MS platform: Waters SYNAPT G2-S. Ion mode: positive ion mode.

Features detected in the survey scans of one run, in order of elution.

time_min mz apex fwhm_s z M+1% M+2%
4.05 158.973 6.8e1 4 - - -
4.06 191.939 5.4e2 5 - - -
4.06 175.917 2.2e2 2 - - -
4.06 140.993 1.2e2 8 - - -
4.06 219.054 1.2e2 16 - - -
4.06 70.941 1.1e2 2 - - -
4.06 152.902 1.1e2 2 - - -
4.06 98.955 9.7e1 2 - - -
4.06 115.006 9.1e1 2 - - -
4.07 125.985 1.8e2 3 - - -
4.07 268.907 3.5e2 9 - - -
4.07 138.971 1.9e2 9 - - -
4.07 142.959 1.8e2 11 - - -
4.07 301.069 1.4e2 3 - - -
4.07 98.973 1.4e2 3 - - -
4.07 295.836 8.7e1 6 - - -
4.08 187.923 2.1e2 3 - - -
4.08 223.904 2.2e2 7 - - -
4.08 170.094 2.2e2 4 - - -
4.08 224.486 1.8e2 6 - - -
4.08 133.926 1.8e2 3 - - -
4.09 156.961 4.7e2 9 - - -
4.09 161.011 2.3e2 12 - - -
4.09 134.941 1.6e2 4 - - -
4.09 465.978 1.5e2 4 - - -
4.09 249.870 8.1e1 5 - - -
4.10 141.984 3.0e2 3 - - -
4.10 269.907 1.5e2 1 - - -
4.10 177.126 1.4e2 5 - - -
4.10 168.954 1.3e2 4 - - -
4.10 232.889 1.2e2 9 - - -
4.11 95.973 4.3e2 3 - - -
4.11 201.884 1.6e2 12 - - -
4.11 144.981 8.9e1 7 - - -
4.11 241.483 1.5e2 4 - - -
4.12 233.495 3.3e2 6 - - -
4.12 208.942 2.6e2 9 - - -
4.12 149.021 1.9e2 7 - - -
4.12 219.934 1.5e2 13 - - -
4.12 90.976 9.8e1 10 - - -
4.13 429.037 3.7e2 6 - - -
4.13 258.882 2.8e2 6 - - -
4.13 263.861 1.9e2 5 - - -
4.13 71.929 1.1e2 9 - - -
4.13 93.973 6.7e1 4 - - -
4.15 99.968 2.5e2 8 - - -
4.15 130.008 1.4e2 8 - - -
4.15 301.072 1.1e2 8 - - -
4.18 241.882 3.6e2 6 - - -
4.18 171.148 2.1e2 10 - - -
4.18 112.967 1.3e2 7 - - -
4.19 161.011 3.2e2 5 - - -
4.19 214.913 2.2e2 8 - - -
4.19 197.901 1.7e2 11 - - -
4.19 175.919 1.2e2 8 - - -
4.19 149.023 1.9e2 6 - - -
4.19 136.075 7.8e1 4 - - -
4.20 102.012 3.7e2 7 - - -
4.20 246.858 3.0e2 6 - - -
4.20 167.916 2.9e2 11 - - -
4.20 155.973 2.0e2 9 - - -
4.20 122.059 1.5e2 4 - - -
4.20 410.020 1.5e2 10 - - -
4.20 261.487 1.5e2 3 - - -
4.20 179.990 1.5e2 7 - - -
4.21 241.477 2.4e2 4 - - -
4.21 141.935 2.0e2 3 - - -
4.21 217.858 1.9e2 8 - - -
4.21 145.927 1.6e2 9 - - -
4.21 125.985 1.4e2 4 - - -
4.21 248.861 9.7e1 3 - - -
4.21 150.913 9.4e1 12 - - -
4.22 114.969 2.5e2 5 - - -
4.22 80.945 2.2e2 2 - - -
4.22 209.978 1.4e2 12 - - -
4.22 191.141 1.2e2 8 - - -
4.22 624.631 8.4e1 9 - - -
4.22 111.091 7.4e1 3 - - -
4.23 232.473 2.4e2 10 - - -
4.23 413.264 2.0e2 6 - - -
4.23 217.099 1.7e2 4 - - -
4.23 173.082 1.4e2 3 - - -
4.24 139.986 5.3e2 20 - - -
4.24 305.952 4.5e2 2 - - -
4.24 157.083 2.6e2 3 - - -
4.24 193.905 1.9e2 5 - - -
4.24 98.983 1.3e2 9 - - -
4.24 232.941 1.3e2 5 - - -
4.24 149.965 1.3e2 4 - - -
4.24 189.924 1.1e2 3 - - -
4.24 186.955 8.1e1 3 - - -
4.24 526.947 1.2e2 4 - - -
4.24 185.891 1.1e2 9 - - -
4.25 138.963 2.7e2 1 - - -
4.25 184.883 2.4e2 14 - - -
4.25 94.965 2.2e2 1 - - -
4.25 195.930 1.5e2 16 - - -
4.25 140.067 1.1e2 11 - - -
4.25 195.120 9.4e1 2 - - -
4.25 134.941 1.2e2 4 - - -
4.25 624.131 1.0e2 5 - - -
4.25 78.984 8.3e1 3 - - -
4.25 158.922 5.8e1 2 - - -
4.26 279.860 1.3e2 2 - - -
4.26 243.881 1.1e2 6 - - -
4.26 181.922 1.6e2 1 - - -
4.26 273.888 1.4e2 3 - - -
4.26 145.930 1.2e2 1 - - -
4.26 301.072 2.4e2 2 - - -
4.26 125.984 1.9e2 3 - - -
4.26 233.494 1.7e2 7 - - -
4.26 192.939 1.3e2 3 - - -
4.27 141.981 2.9e2 6 - - -
4.27 236.936 2.6e2 2 - - -
4.27 149.906 1.6e2 6 - - -
4.27 201.861 1.4e2 3 - - -
4.27 103.955 1.2e2 8 - - -
4.28 213.887 3.3e2 1 - - -
4.28 176.983 2.0e2 1 - - -
4.28 197.123 1.2e2 3 - - -
4.28 230.889 2.4e2 2 - - -
4.28 139.962 2.2e2 2 - - -
4.28 299.437 1.6e2 3 - - -
4.28 101.964 1.2e2 2 - - -
4.28 261.490 1.2e2 5 - - -
4.28 200.143 2.5e2 2 - - -
4.28 241.884 2.4e2 5 - - -
4.28 223.903 1.7e2 3 - - -
4.28 260.889 1.4e2 3 - - -
4.28 790.335 1.2e2 2 - - -
4.28 280.870 1.1e2 3 - - -
4.28 210.929 1.1e2 7 - - -
4.29 104.008 4.1e2 7 - - -
4.29 192.936 1.9e2 6 - - -
4.29 258.885 1.8e2 4 - - -
4.29 131.966 1.4e2 5 - - -
4.29 186.924 1.0e2 3 - - -
4.29 150.913 8.6e1 7 - - -
4.30 149.022 3.2e2 3 - - -
4.30 114.983 8.1e1 3 - - -
4.30 240.974 2.4e2 6 - - -
4.30 219.053 2.0e2 4 - - -
4.30 112.967 1.4e2 4 - - -
4.30 154.966 1.3e2 3 - - -
4.30 173.869 7.3e1 3 - - -
4.32 191.939 4.1e2 9 - - -
4.32 347.817 1.2e2 8 - - -
4.32 330.056 9.9e1 5 - - -
4.32 111.968 3.9e2 4 - - -
4.32 249.870 2.9e2 4 - - -
4.32 118.085 1.5e2 6 - - -
4.33 214.915 4.5e2 2 - - -
4.33 236.935 3.0e2 4 - - -
4.33 247.889 2.4e2 6 - - -
4.33 177.063 1.6e2 4 - - -
4.33 526.948 1.5e2 18 - - -
4.33 241.479 1.4e2 4 - - -
4.33 174.081 8.6e1 4 - - -
4.34 307.854 2.2e2 5 - - -
4.34 258.882 2.0e2 3 - - -
4.34 103.954 1.3e2 4 - - -
4.34 194.116 4.5e2 7 - - -
4.34 217.857 2.2e2 5 - - -
4.34 144.981 8.6e1 6 - - -
4.35 246.860 3.6e2 9 - - -
4.35 413.261 2.6e2 5 - - -
4.35 290.433 1.4e2 8 - - -
4.35 260.886 1.0e2 6 - - -
4.35 295.834 9.3e1 3 - - -
4.36 140.960 2.5e2 5 - - -
4.36 165.909 1.6e2 4 - - -
4.36 155.975 1.5e2 6 - - -
4.36 317.046 7.8e1 4 - - -
4.38 175.918 1.9e2 8 - - -
4.38 233.491 1.9e2 5 - - -
4.38 224.488 1.9e2 5 - - -
4.38 187.920 1.5e2 8 - - -
4.39 191.142 2.1e2 5 - - -
4.39 285.439 1.2e2 3 - - -
4.40 171.148 2.1e2 7 - - -
4.40 179.063 1.4e2 6 - - -
4.40 154.965 1.2e2 7 - - -
4.40 258.884 3.1e2 3 - - -
4.40 319.952 2.6e2 8 - - -
4.40 156.040 2.4e2 4 - - -
4.40 241.886 1.5e2 3 - - -
4.40 218.865 1.5e2 4 - - -
4.40 303.882 1.2e2 5 - - -
4.40 92.966 8.9e1 2 - - -
4.41 125.985 2.5e2 4 - - -
4.41 241.481 1.7e2 5 - - -
4.41 481.949 1.2e2 3 - - -
4.41 158.961 5.8e2 3 - - -
4.41 218.925 4.4e2 6 - - -
4.41 182.961 3.2e2 5 - - -
4.41 118.086 1.8e2 1 - - -
4.41 192.939 1.7e2 1 - - -
4.41 168.953 1.7e2 9 - - -
4.41 98.984 1.4e2 8 - - -
4.41 262.855 1.3e2 1 - - -
